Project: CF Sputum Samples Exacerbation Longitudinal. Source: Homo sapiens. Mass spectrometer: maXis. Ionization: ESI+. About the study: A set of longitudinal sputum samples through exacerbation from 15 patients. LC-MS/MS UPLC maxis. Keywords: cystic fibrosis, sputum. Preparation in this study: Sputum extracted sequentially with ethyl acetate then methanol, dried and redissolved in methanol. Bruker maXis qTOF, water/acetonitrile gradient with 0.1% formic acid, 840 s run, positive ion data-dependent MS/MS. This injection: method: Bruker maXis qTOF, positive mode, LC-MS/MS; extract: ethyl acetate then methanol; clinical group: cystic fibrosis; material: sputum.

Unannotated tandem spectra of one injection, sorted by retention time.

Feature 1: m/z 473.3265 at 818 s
m/z, Relative
137.9894, 39
175.0793, 42
200.0636, 52
202.0661, 56
219.9188, 35
242.9272, 35
334.8904, 43
337.3387, 36
360.2537, 35
371.8707, 45
391.8626, 42
393.8705, 36
395.8557, 43
411.8285, 37
413.2783, 55
418.8248, 40
453.8122, 34
473.3286, 100

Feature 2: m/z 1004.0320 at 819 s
m/z, Relative
157.0837, 23
543.2608, 25
727.2601, 25
844.2762, 37
863.5721, 14
870.6866, 16
871.4561, 16
874.6609, 15
894.1206, 18
902.0110, 18
910.6867, 20
943.9923, 100
944.3790, 13
944.9919, 15
945.0519, 13
946.0065, 20
946.0494, 13
977.6064, 16

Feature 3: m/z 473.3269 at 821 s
m/z, Relative
160.9333, 22
200.0671, 36
215.0264, 20
243.9675, 21
328.8900, 36
353.8794, 20
368.8679, 23
370.8850, 32
389.8363, 28
395.8359, 30
395.9270, 21
403.2789, 22
411.8326, 20
423.8454, 25
429.0113, 23
440.7562, 30
448.8781, 22
473.3259, 100

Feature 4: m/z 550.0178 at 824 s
m/z, Relative
115.9591, 47
360.8734, 35
397.3539, 30
426.3032, 32
440.4805, 32
445.4440, 32
452.0001, 35
453.9691, 35
456.8401, 31
489.4963, 33
498.5020, 72
507.5168, 49
509.9577, 31
510.0005, 100
519.0157, 50
519.9928, 33
520.0291, 55
527.0004, 31

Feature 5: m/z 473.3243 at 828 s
m/z, Relative
291.8672, 58
330.8564, 62
334.8285, 61
352.8805, 57
368.9558, 62
373.3497, 61
382.4178, 56
385.3501, 74
398.8509, 68
399.9327, 58
406.8919, 58
409.3444, 64
413.0572, 61
413.2627, 64
414.2730, 100
419.8477, 60
425.3340, 53
451.0099, 71

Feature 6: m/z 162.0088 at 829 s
m/z, Relative
96.0731, 67
96.9980, 56
97.9924, 50
101.9521, 47
104.0080, 45
106.9657, 49
116.9332, 100
122.0196, 84
123.0197, 59
133.9792, 57
135.1057, 86
135.1334, 51
140.9578, 60
141.9615, 57
142.9829, 58
145.0776, 56
149.1181, 45
156.9711, 51

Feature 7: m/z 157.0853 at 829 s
m/z, Relative
88.9535, 33
97.9924, 41
106.9636, 36
115.9717, 100
120.9448, 29
132.9055, 28
133.9824, 35
134.0229, 31
134.9455, 75
135.0825, 5
136.9406, 31
138.9506, 31
140.9555, 37
142.9877, 31
144.9745, 14
148.9554, 42
150.0163, 28
154.9087, 39

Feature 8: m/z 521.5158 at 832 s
m/z, Relative
293.1811, 30
386.9810, 26
388.9017, 25
390.2097, 24
401.9052, 23
430.0796, 24
433.4776, 26
442.4898, 73
448.3132, 23
451.4871, 35
451.9931, 39
460.5056, 24
480.4859, 52
489.9892, 26
498.5022, 53
498.9971, 27
500.4878, 26
507.5022, 100

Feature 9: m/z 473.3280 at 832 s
m/z, Relative
157.0812, 16
200.0666, 41
201.0734, 21
202.0716, 32
268.1251, 28
278.9471, 17
299.9050, 21
303.9232, 18
308.8734, 16
309.1673, 15
332.3531, 19
337.9128, 15
353.8831, 20
360.9112, 17
372.8946, 16
378.3345, 19
425.3299, 21
473.3271, 100

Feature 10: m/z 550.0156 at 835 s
m/z, Relative
115.9586, 100
439.3368, 28
451.5003, 31
451.9943, 27
472.0224, 26
472.2040, 26
480.4849, 37
481.0065, 26
488.0111, 28
493.3188, 28
498.4970, 26
507.5061, 62
510.0085, 52
510.9805, 29
519.0172, 62
519.5090, 35
519.5482, 28
527.0006, 40

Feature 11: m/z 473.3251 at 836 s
m/z, Relative
238.9023, 34
261.0551, 36
349.9444, 34
354.8310, 35
357.8439, 33
367.8557, 33
374.1846, 31
395.3530, 35
399.8651, 33
405.0073, 30
410.9364, 33
413.2739, 59
414.2683, 35
414.8145, 30
414.8429, 31
433.8187, 30
458.8391, 38
473.3263, 100

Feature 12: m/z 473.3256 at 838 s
m/z, Relative
200.0620, 51
272.9501, 20
281.8966, 21
303.8365, 24
306.8237, 21
324.2470, 21
330.0171, 24
343.9134, 22
345.3728, 22
352.8058, 24
366.8372, 21
368.8717, 21
385.9012, 23
389.9464, 26
393.8191, 20
403.3297, 23
433.8329, 31
473.3279, 100

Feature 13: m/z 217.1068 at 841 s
m/z, Relative
147.0024, 49
156.9665, 59
158.9283, 50
158.9625, 51
162.0157, 47
162.8883, 47
173.9357, 100
176.9386, 48
180.9742, 50
181.9813, 49
181.9997, 67
182.9446, 51
184.9691, 52
187.9448, 57
189.9555, 50
193.0068, 47
200.9534, 48
210.9746, 60
